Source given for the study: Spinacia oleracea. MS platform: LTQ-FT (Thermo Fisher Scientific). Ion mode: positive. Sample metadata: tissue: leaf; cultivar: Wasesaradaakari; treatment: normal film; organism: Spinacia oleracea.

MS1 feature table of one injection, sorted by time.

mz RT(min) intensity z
1189.412 7.16 5.4e4 1
885.250 7.16 5.1e4 1
235.181 7.16 5.0e4 1
1047.305 7.16 4.3e4 1
864.321 7.16 3.9e4 1
287.124 7.19 8.2e4 -
629.241 7.19 5.8e4 -
543.133 7.22 1.6e5 1
522.204 7.22 6.7e4 1
335.064 7.22 6.7e4 -
534.146 7.28 2.5e5 -
667.161 7.28 4.1e4 -
353.072 7.30 3.5e4 -
460.203 7.39 1.4e5 1
723.196 7.45 3.6e4 -
691.059 7.45 3.3e4 -
235.181 7.54 5.6e4 -
360.150 7.57 7.6e4 1
235.181 7.81 5.2e4 1
235.181 7.87 6.3e4 -
235.181 8.05 5.7e4 -
235.181 8.23 5.6e4 1
235.181 8.72 5.3e4 -
308.091 8.85 3.6e5 1
235.180 8.85 5.8e4 -
235.181 9.01 5.6e4 -
235.181 9.42 5.5e4 -
810.416 9.73 1.5e5 2
348.071 10.31 2.1e5 -
534.146 10.31 6.6e4 -
308.091 10.36 5.5e5 1
235.181 10.36 5.7e4 -
330.119 10.42 6.0e4 -
307.083 10.47 2.5e5 2
664.118 10.47 1.1e5 1
613.160 10.47 9.3e4 1
235.181 10.50 5.7e4 -
403.097 10.53 8.5e4 -
423.018 10.65 4.1e4 1
210.061 10.65 3.5e4 -
402.088 10.65 3.3e4 -
691.138 10.68 5.0e4 2
385.062 10.68 4.2e4 1
235.180 10.74 3.4e4 -
595.125 10.77 6.5e4 2
230.990 10.77 3.8e4 -
499.111 10.80 6.3e4 1
235.181 11.25 5.4e4 -
534.146 11.70 9.2e4 1
278.573 11.79 4.5e4 -
332.134 11.98 5.4e4 -
348.071 12.00 6.1e4 -
235.181 12.03 6.8e4 -
691.066 12.03 3.6e4 -
403.097 12.03 3.3e4 -
307.083 12.05 2.1e6 1
613.160 12.05 8.0e5 1
307.585 12.05 3.7e5 -
308.081 12.05 1.5e5 2
153.542 12.05 8.2e4 -
691.087 12.05 4.2e4 -
614.302 12.05 4.0e4 -
308.085 12.05 3.8e4 -
552.872 12.05 3.3e4 -
330.060 12.16 2.1e5 -
235.181 12.34 5.9e4 -
245.077 12.40 3.6e4 1
385.129 12.40 3.4e4 -
235.181 12.46 4.7e4 -
398.202 12.56 4.0e4 -
477.150 12.56 3.8e4 -
346.055 12.59 1.3e5 1
348.071 12.67 7.4e4 -
235.181 12.75 6.6e4 1
696.235 12.75 3.5e4 1
182.081 12.78 5.7e4 1
691.026 12.93 5.0e4 -
614.246 12.93 4.9e4 -
173.128 12.93 3.6e4 -
631.163 12.95 5.4e4 -
268.104 12.98 1.5e6 1
134.052 12.98 4.2e4 -
614.271 12.98 4.0e4 -
691.054 12.98 3.9e4 -
789.770 12.98 3.4e4 -
235.181 13.18 7.0e4 1
235.181 13.27 6.3e4 1
284.099 13.30 2.7e5 1
323.070 13.41 3.3e4 -
325.140 13.51 4.6e4 -
727.183 13.56 1.2e6 1
235.181 13.56 7.3e4 1
363.591 13.56 4.7e4 -
655.171 13.58 4.6e4 1
235.180 13.61 5.5e4 -
538.128 13.72 4.1e4 -
731.300 13.78 5.2e4 3
626.972 13.78 3.6e4 -
627.116 13.81 6.6e4 -
731.467 13.81 6.5e4 -
627.259 13.81 4.5e4 -
731.801 13.81 3.4e4 -
548.852 13.81 3.4e4 -
334.161 13.93 6.0e4 1
235.181 14.11 6.2e4 -
235.181 14.33 7.7e4 1
551.152 14.51 8.7e4 1
235.181 14.57 9.0e4 -
235.181 14.90 8.1e4 -
207.113 15.14 5.8e4 1
166.086 15.16 6.1e4 1
166.086 15.16 5.3e4 1
651.453 15.37 4.2e4 -
235.181 15.40 9.6e4 1
384.115 15.43 6.0e4 1
235.181 15.55 9.9e4 -
235.181 16.01 9.3e4 1
272.795 16.01 3.5e4 -
434.725 16.16 4.9e4 2
394.165 16.56 3.8e4 -
645.251 16.59 7.3e4 1
903.233 16.77 2.5e5 1
465.202 16.88 1.2e5 1
336.817 16.88 8.6e4 3
594.242 16.88 7.3e4 -
346.161 16.90 8.8e4 3
235.181 16.96 1.1e5 1
460.092 17.02 3.4e4 1
288.135 17.14 4.0e4 -
235.181 17.35 1.1e5 1
819.220 17.38 3.6e4 1
965.280 17.41 6.9e4 1
235.181 17.44 1.2e5 -
307.806 17.50 2.1e5 3
298.463 17.50 1.3e5 -
656.744 17.50 4.6e4 -
447.190 17.50 4.2e4 2
540.948 17.50 3.6e4 -
656.945 17.50 3.5e4 -
547.455 17.50 3.4e4 3
461.206 17.50 3.3e4 2
810.416 17.55 2.4e5 2
811.920 17.55 3.3e4 -
811.419 17.58 8.7e4 1
205.097 17.61 1.1e5 1
633.717 17.72 4.3e5 1
633.517 17.72 4.1e5 1
633.918 17.72 3.0e5 -
633.316 17.72 2.4e5 1
634.118 17.72 1.3e5 -
235.181 17.83 1.1e5 -
550.178 17.99 3.9e4 1
657.167 18.11 1.2e5 1
235.181 18.11 1.1e5 -
288.135 18.23 3.8e4 -
645.251 18.26 4.0e4 1
833.237 18.32 1.1e5 1
235.181 18.44 1.2e5 -
235.181 18.50 1.1e5 -
540.613 18.50 3.7e4 -
609.282 18.59 3.2e5 1
340.829 18.64 1.2e6 3
331.485 18.64 8.3e5 3
496.725 18.64 2.4e5 2
510.740 18.64 1.8e5 2
170.414 18.64 4.6e4 -
691.078 18.64 3.8e4 -
614.294 18.64 3.7e4 -
552.866 18.64 3.3e4 -
408.180 18.67 4.9e5 1
965.281 18.69 4.1e4 1
951.263 18.69 4.0e4 1
607.203 18.71 4.9e4 1
1048.386 18.82 4.1e5 3
1157.422 18.82 4.1e4 3
607.203 18.88 4.8e4 1
408.180 18.94 4.2e5 1
819.220 19.02 4.9e4 1
1289.365 19.11 5.9e4 1
1043.055 19.29 3.7e5 3
1097.302 19.34 3.3e4 -
235.181 19.37 1.3e5 -
803.226 19.37 5.7e4 1
965.280 19.37 4.3e4 1
736.040 19.40 3.3e4 -
1127.312 19.43 4.3e5 1
563.234 19.47 3.5e4 -
995.268 19.68 6.7e4 1
1001.374 19.71 6.3e4 3
759.200 19.74 1.1e5 -
469.192 19.74 1.0e5 1
1020.050 19.77 5.2e4 -
1020.381 19.77 3.9e4 -
357.119 19.81 5.0e4 -
263.073 19.84 5.4e4 3
643.156 19.84 4.1e4 -
789.208 19.87 9.5e6 1
394.604 19.87 3.4e5 2
263.076 19.87 2.1e5 -
982.370 19.87 1.4e5 3
394.611 19.87 1.1e5 -
642.974 19.87 8.0e4 -
706.970 19.87 6.8e4 2
657.169 19.87 6.7e4 1
589.477 19.87 5.4e4 -
589.393 19.87 5.2e4 -
643.247 19.87 4.0e4 -
1246.107 19.87 3.8e4 -
691.078 19.87 3.5e4 -
614.294 19.87 3.4e4 -
789.238 19.90 7.2e4 -
642.792 19.90 5.8e4 -
1245.771 19.90 4.4e4 -
263.070 19.90 3.4e4 -
707.071 19.93 8.1e4 -
707.171 19.93 6.2e4 -
706.870 19.93 5.4e4 2
691.064 19.93 4.0e4 -
614.282 19.93 3.6e4 -
642.701 19.93 3.5e4 -
789.783 19.93 3.3e4 -
1000.376 19.96 2.3e5 3
642.883 19.96 6.2e4 -
785.411 19.96 5.7e4 3
785.523 19.96 5.6e4 -
785.635 19.96 5.1e4 -
589.393 19.96 3.4e4 3
883.713 19.96 3.4e4 -
613.272 19.96 3.3e4 -
706.765 19.99 6.9e4 2
643.066 19.99 5.6e4 -
461.166 19.99 3.5e4 -
1127.314 20.02 6.4e4 1
995.269 20.06 3.9e5 1
235.181 20.09 1.5e5 1
494.218 20.09 3.3e4 -
387.202 20.13 6.7e4 -
776.800 20.13 6.6e4 2
713.230 20.13 5.4e4 -
1141.328 20.16 2.6e5 1
647.668 20.16 1.2e5 -
776.900 20.16 7.8e4 2
706.820 20.16 7.3e4 1
374.145 20.16 3.8e4 -
812.809 20.16 3.5e4 -
691.090 20.16 3.4e4 -
812.609 20.16 3.3e4 -
647.835 20.19 1.5e5 -
777.100 20.19 1.3e5 -
706.364 20.19 1.0e5 -
863.222 20.19 7.9e4 -
597.925 20.19 7.1e4 -
648.002 20.19 7.1e4 1
863.556 20.19 6.0e4 -
598.156 20.19 5.9e4 -
648.085 20.19 5.6e4 1
647.500 20.19 3.9e4 -
971.247 20.19 3.9e4 -
647.751 20.23 1.8e5 -
706.456 20.23 1.8e5 -
706.547 20.23 1.7e5 -
777.200 20.23 1.6e5 -
706.638 20.23 1.2e5 -
647.584 20.23 8.0e4 3
706.911 20.23 5.4e4 1
863.111 20.23 4.9e4 3
971.000 20.23 4.6e4 -
598.079 20.23 4.4e4 -
777.601 20.23 4.2e4 -
777.000 20.26 1.1e5 -
706.729 20.26 8.9e4 -
1006.049 20.26 6.6e4 3
777.501 20.26 4.9e4 1
706.273 20.26 4.8e4 -
1118.728 20.26 4.3e4 -
598.003 20.26 3.4e4 -
563.234 20.32 4.2e5 1
580.261 20.32 5.1e4 1
1009.285 20.38 6.2e4 1
1127.313 20.41 5.3e4 1
906.635 20.47 3.3e4 -
503.250 20.50 5.5e4 1
1171.338 20.56 7.0e4 1
235.181 20.59 1.3e5 -
773.215 20.65 5.4e5 1
696.309 20.65 5.2e4 1
235.181 20.72 1.6e5 -
267.747 20.75 2.3e5 3
431.192 20.75 6.3e4 1
589.194 20.75 4.4e4 -
610.273 20.75 4.1e4 -
803.224 20.78 1.3e7 1
267.748 20.78 3.8e5 -
401.612 20.78 3.0e5 2
401.619 20.78 1.7e5 -
671.185 20.78 1.3e5 1
402.122 20.78 4.1e4 -
347.077 20.78 4.0e4 -
1459.394 20.81 9.9e4 1
219.059 20.81 3.5e4 -
657.166 20.87 5.3e6 1
1313.333 20.87 2.1e5 1
328.583 20.87 1.6e5 -
219.060 20.87 1.3e5 -
328.588 20.87 6.2e4 -
607.204 20.90 1.1e5 -
593.246 20.93 1.6e5 1
610.273 20.93 5.4e4 1
685.163 21.00 4.7e4 1
1141.329 21.00 4.2e4 1
1047.402 21.03 6.6e4 -
1009.284 21.07 4.6e5 1
235.181 21.07 1.4e5 1
569.322 21.07 8.0e4 2
1047.337 21.07 6.3e4 -
1047.470 21.07 6.1e4 -
982.064 21.07 5.1e4 -
924.417 21.07 4.7e4 -
1122.428 21.07 4.4e4 -
982.188 21.07 4.3e4 -
1122.151 21.07 3.8e4 -
924.297 21.07 3.8e4 -
981.940 21.07 3.7e4 -
924.474 21.07 3.7e4 -
1047.201 21.07 3.6e4 3
1122.361 21.07 3.5e4 -
924.535 21.07 3.4e4 -
1122.217 21.10 4.8e4 -
982.129 21.10 4.7e4 -
1047.671 21.10 4.4e4 -
1122.000 21.10 3.7e4 -
1122.288 21.10 3.6e4 1
1122.075 21.10 3.3e4 -
607.203 21.13 1.9e5 1
751.246 21.16 1.8e5 1
642.241 21.16 4.7e4 1
786.284 21.16 3.5e4 -
633.240 21.20 5.1e4 1
235.181 21.23 1.5e5 -
651.251 21.23 6.3e4 1
467.159 21.26 4.3e4 1
995.268 21.32 5.9e4 1
593.245 21.38 3.4e4 -
681.261 21.41 8.1e4 1
519.208 21.41 3.6e4 1
743.168 21.44 5.9e4 1
935.245 21.48 1.3e6 1
467.622 21.48 6.8e4 2
1009.284 21.51 3.7e4 1
649.235 21.54 3.8e4 -
1273.312 21.57 4.6e4 1
540.948 21.57 3.6e4 -
787.194 21.61 5.0e4 1
965.258 21.64 6.5e5 1
666.262 21.64 3.8e4 1
425.093 21.64 3.3e4 -
633.240 21.71 2.4e5 1
235.181 21.71 1.5e5 -
380.033 21.71 5.9e4 -
668.278 21.71 4.6e4 -
599.198 21.74 4.0e4 -
935.244 21.78 3.0e6 1
467.622 21.78 1.6e5 2
235.181 21.78 1.4e5 -
451.218 21.78 1.4e5 1
289.165 21.78 5.9e4 -
468.245 21.78 4.3e4 -
649.236 21.82 7.8e4 1
627.157 21.85 1.4e5 1
525.182 21.89 5.1e4 1
542.209 21.89 3.6e4 -
785.252 21.89 3.4e4 -
540.614 21.89 3.4e4 -
641.173 21.92 5.3e4 -
840.258 21.92 4.7e4 1
994.689 21.95 4.2e4 -
965.256 22.01 3.1e6 1
482.627 22.01 1.7e5 2
969.431 22.01 1.6e5 2
969.181 22.01 1.2e5 2
321.762 22.01 4.0e4 -
837.249 22.04 1.6e5 1
671.182 22.08 8.0e6 1
223.732 22.08 2.2e5 -
235.181 22.08 1.7e5 1
1341.366 22.08 1.6e5 1
335.596 22.08 1.0e5 2
958.681 22.08 4.2e4 -
958.428 22.08 4.1e4 2
335.591 22.11 2.2e5 2
1319.417 22.11 8.5e4 1
593.246 22.13 7.3e4 -
649.235 22.16 1.3e6 1
666.262 22.16 2.9e5 1
1297.465 22.16 7.9e4 -
473.203 22.16 7.6e4 1
295.093 22.16 4.0e4 -
691.092 22.16 3.3e4 -
1118.727 22.26 5.2e4 1
949.262 22.33 8.1e5 1
